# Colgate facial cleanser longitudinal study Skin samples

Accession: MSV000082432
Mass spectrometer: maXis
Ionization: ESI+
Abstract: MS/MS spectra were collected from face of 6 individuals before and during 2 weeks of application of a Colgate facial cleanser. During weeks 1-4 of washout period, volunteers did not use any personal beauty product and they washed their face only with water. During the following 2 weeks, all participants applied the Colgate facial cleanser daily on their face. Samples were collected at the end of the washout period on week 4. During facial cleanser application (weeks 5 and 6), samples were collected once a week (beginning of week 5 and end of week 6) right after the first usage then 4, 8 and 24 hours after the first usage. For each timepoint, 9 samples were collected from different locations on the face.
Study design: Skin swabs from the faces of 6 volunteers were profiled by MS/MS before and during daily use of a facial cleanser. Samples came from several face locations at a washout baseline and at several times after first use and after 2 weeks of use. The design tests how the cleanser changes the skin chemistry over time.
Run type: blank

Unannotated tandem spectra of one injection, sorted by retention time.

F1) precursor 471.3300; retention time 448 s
# +++, above 30% of base peak
471.329
# ++, 5-30%
121.068, 125.134, 175.147, 191.102, 196.117, 203.177, 233.176, 293.263, 311.300, 313.280, 321.227, 329.274, 369.366, 381.276, 407.270, 425.331, 432.358, 451.350, 451.365, 453.365, 468.436, 469.447
# +, below 5%
97.102, 464.947

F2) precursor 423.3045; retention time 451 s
# +++, above 30% of base peak
423.305
# ++, 5-30%
169.015, 191.183, 215.033, 239.245, 277.177, 283.264, 297.241, 405.314

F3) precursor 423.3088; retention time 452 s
# +++, above 30% of base peak
423.308
# ++, 5-30%
123.107, 195.113, 223.092, 232.135, 236.113, 254.156, 269.032, 279.158, 285.223, 295.157, 375.339, 385.673, 420.156, 421.226, 421.288, 421.344

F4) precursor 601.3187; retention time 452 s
# +++, above 30% of base peak
601.315
# ++, 5-30%
95.084, 135.082, 163.103, 165.129, 179.065, 199.113, 249.110, 251.145, 251.166, 254.172, 259.028, 271.229, 277.144, 277.214, 290.229, 291.164, 292.072, 300.215, 319.232, 329.191, 332.201, 360.265, 361.237, 385.310, 483.368, 496.949, 499.248, 513.269, 527.240, 542.363, 545.236, 563.405, 598.417, 599.380, 599.458

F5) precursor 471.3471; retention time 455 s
# +++, above 30% of base peak
153.053, 163.148, 171.099, 173.075, 181.124, 189.112, 202.047, 216.134, 238.153, 291.265, 293.215, 334.293, 354.272, 411.204, 411.319, 428.354, 469.313, 469.343
# ++, 5-30%
129.101, 468.338, 469.440

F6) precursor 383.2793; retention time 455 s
# +++, above 30% of base peak
381.186, 383.283
# ++, 5-30%
98.064, 121.059, 136.061, 221.110, 228.193, 255.171, 309.206, 325.235, 363.318, 381.243, 381.295, 381.345

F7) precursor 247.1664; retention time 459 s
# +++, above 30% of base peak
124.089
# ++, 5-30%
125.081, 166.093, 206.138, 230.062

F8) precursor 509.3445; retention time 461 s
# +++, above 30% of base peak
509.346
# ++, 5-30%
94.079, 117.088, 119.084, 127.110, 161.090, 161.131, 163.148, 171.108, 173.082, 189.163, 193.125, 203.140, 203.170, 208.095, 209.084, 210.096, 217.125, 234.190, 255.136, 255.213, 267.122, 275.167, 275.202, 279.217, 297.233, 317.214, 322.210, 366.082, 427.272, 450.337, 493.343, 506.349, 507.275, 507.358, 507.526

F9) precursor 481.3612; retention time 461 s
# +++, above 30% of base peak
481.361
# ++, 5-30%
112.085, 143.061, 167.111, 193.082, 207.100, 256.065, 315.234, 323.277, 327.294, 372.292, 398.301, 401.335, 404.337, 407.338, 443.159, 447.385, 465.343, 465.389, 470.330, 479.336

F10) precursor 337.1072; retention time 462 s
# +++, above 30% of base peak
337.106
# ++, 5-30%
165.113, 173.024, 235.127, 279.186, 295.111, 303.229, 335.152

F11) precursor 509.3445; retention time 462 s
# +++, above 30% of base peak
509.341
# ++, 5-30%
96.088, 107.092, 166.136, 175.067, 175.147, 193.120, 209.113, 233.157, 255.208, 299.263, 320.253, 379.175, 425.366, 471.350, 475.385, 506.353, 506.399, 507.150, 507.344
# +, below 5%
228.195, 451.348, 497.533, 506.997

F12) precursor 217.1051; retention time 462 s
# +++, above 30% of base peak
217.108
# ++, 5-30%
158.151

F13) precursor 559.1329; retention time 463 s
# +++, above 30% of base peak
121.100, 313.274, 557.391, 559.130
# ++, 5-30%
101.060, 131.085, 162.091, 165.161, 197.079, 211.137, 227.125, 233.114, 252.114, 252.973, 274.059, 297.075, 309.317, 335.273, 350.277, 351.110, 357.079, 373.091, 375.075, 399.241, 399.324, 404.244, 408.025, 411.375, 419.299, 441.355, 467.332, 515.322, 521.391, 539.409, 556.365
# +, below 5%
474.134

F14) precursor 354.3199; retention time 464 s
# +++, above 30% of base peak
331.301, 354.324
# ++, 5-30%
116.983, 118.078, 141.012, 147.076, 165.132, 217.198, 222.063, 223.055, 223.127, 269.126, 311.090, 313.297, 314.312, 330.370, 352.216

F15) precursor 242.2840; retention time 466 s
# +++, above 30% of base peak
242.285
# ++, 5-30%
241.107, 242.162

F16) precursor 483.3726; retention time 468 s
# +++, above 30% of base peak
483.376
# ++, 5-30%
123.051, 125.100, 198.153, 213.165, 217.142, 221.118, 227.128, 247.097, 272.153, 282.054, 295.156, 304.069, 365.187, 426.362, 441.299, 481.363
# +, below 5%
215.184, 222.208, 316.817, 339.265, 415.312

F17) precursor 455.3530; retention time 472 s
# +++, above 30% of base peak
125.096, 455.357
# ++, 5-30%
93.068, 95.086, 161.061, 164.077, 167.108, 169.191, 179.184, 295.159, 313.264, 315.270, 327.294, 337.158, 369.275, 373.229, 393.175, 414.270, 421.304, 437.331, 438.291, 453.335
# +, below 5%
261.046

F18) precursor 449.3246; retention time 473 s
# +++, above 30% of base peak
449.320
# ++, 5-30%
97.063, 193.082, 229.133, 233.223, 235.159, 447.314, 447.340
# +, below 5%
181.118, 237.129, 267.163, 323.249, 419.290, 431.062, 435.888, 447.297

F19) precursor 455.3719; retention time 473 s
# +++, above 30% of base peak
455.366
# ++, 5-30%
119.081, 124.112, 125.095, 147.115, 159.116, 167.144, 169.085, 173.069, 183.109, 185.127, 187.150, 225.222, 240.240, 285.099, 311.281, 345.205, 371.217, 413.259, 417.307, 437.357, 452.338, 453.158, 453.335, 453.391, 453.778

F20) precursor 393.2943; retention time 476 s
# +++, above 30% of base peak
81.073, 105.066, 123.122, 135.079, 149.029, 159.116, 165.093, 167.038, 173.136, 177.161, 199.146, 213.162, 215.181, 221.153, 271.231, 374.212, 391.244, 391.321
# ++, 5-30%
114.095

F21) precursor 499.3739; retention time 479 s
# +++, above 30% of base peak
99.042, 497.380, 499.381
# ++, 5-30%
125.133, 129.027, 171.023, 173.124, 177.097, 188.155, 199.131, 203.148, 220.173, 243.122, 245.071, 262.153, 269.201, 275.218, 282.194, 288.194, 292.106, 314.947, 339.249, 351.200, 381.268, 389.330, 396.339, 419.378, 441.297, 481.400, 483.402, 497.220, 497.330

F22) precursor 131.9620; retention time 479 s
# +++, above 30% of base peak
121.967
# ++, 5-30%
86.095, 114.064

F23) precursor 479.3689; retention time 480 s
# +++, above 30% of base peak
223.127, 479.368
# ++, 5-30%
101.070, 113.059, 151.077, 210.115, 216.183, 224.128, 225.132, 233.173, 238.155, 265.175, 339.182, 347.207, 379.239, 417.373, 458.381, 461.348, 475.337
# +, below 5%
118.048, 178.117, 248.178

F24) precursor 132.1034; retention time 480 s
# +++, above 30% of base peak
121.966, 132.103

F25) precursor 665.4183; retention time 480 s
# +++, above 30% of base peak
663.457, 665.427
# ++, 5-30%
99.047, 167.113, 174.123, 176.114, 197.075, 219.214, 227.120, 231.179, 245.138, 263.178, 271.156, 277.179, 277.213, 291.147, 291.218, 293.206, 309.207, 311.209, 334.188, 357.213, 368.286, 369.200, 408.276, 419.308, 421.305, 421.343, 444.389, 477.349, 493.326, 505.347, 569.346, 587.439, 630.418, 662.478

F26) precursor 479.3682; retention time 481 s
# +++, above 30% of base peak
109.099, 111.079, 123.080, 160.091, 173.007, 223.137, 319.111, 350.281, 369.299, 441.392, 449.336, 462.378, 464.404, 477.363, 479.366
# ++, 5-30%
223.017, 227.025, 293.127, 366.171

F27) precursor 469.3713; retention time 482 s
# +++, above 30% of base peak
187.149, 189.156, 203.176, 452.361, 469.367
# ++, 5-30%
133.097, 143.108, 147.119, 161.130, 167.108, 175.152, 179.102, 181.090, 185.133, 191.184, 192.179, 195.133, 200.154, 206.206, 207.135, 207.181, 215.019, 215.143, 217.194, 218.197, 229.213, 233.194, 235.165, 241.198, 247.168, 257.231, 273.210, 391.333, 409.346, 451.360, 467.332

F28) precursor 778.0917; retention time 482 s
# +++, above 30% of base peak
240.132, 561.995, 693.984, 775.519, 776.496
# ++, 5-30%
104.068, 183.117, 209.116, 211.149, 215.106, 226.142, 239.167, 315.946, 335.188, 337.106, 353.193, 377.181, 391.209, 393.142, 431.329, 446.248, 468.294, 471.348, 483.356, 500.012, 507.360, 509.380, 519.315, 530.409, 563.348, 571.321, 694.989, 736.038, 763.574, 774.493, 776.550

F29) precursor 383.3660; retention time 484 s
# +++, above 30% of base peak
95.088, 338.335, 383.372
# ++, 5-30%
113.058, 147.118, 161.127, 175.147, 179.179, 193.194, 195.061, 205.045, 221.216, 229.213, 236.234, 257.218, 300.270, 318.161, 321.318, 325.291, 381.317
# +, below 5%
123.083, 189.099, 259.229, 273.253

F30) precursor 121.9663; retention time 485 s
# +++, above 30% of base peak
121.966
# ++, 5-30%
103.949
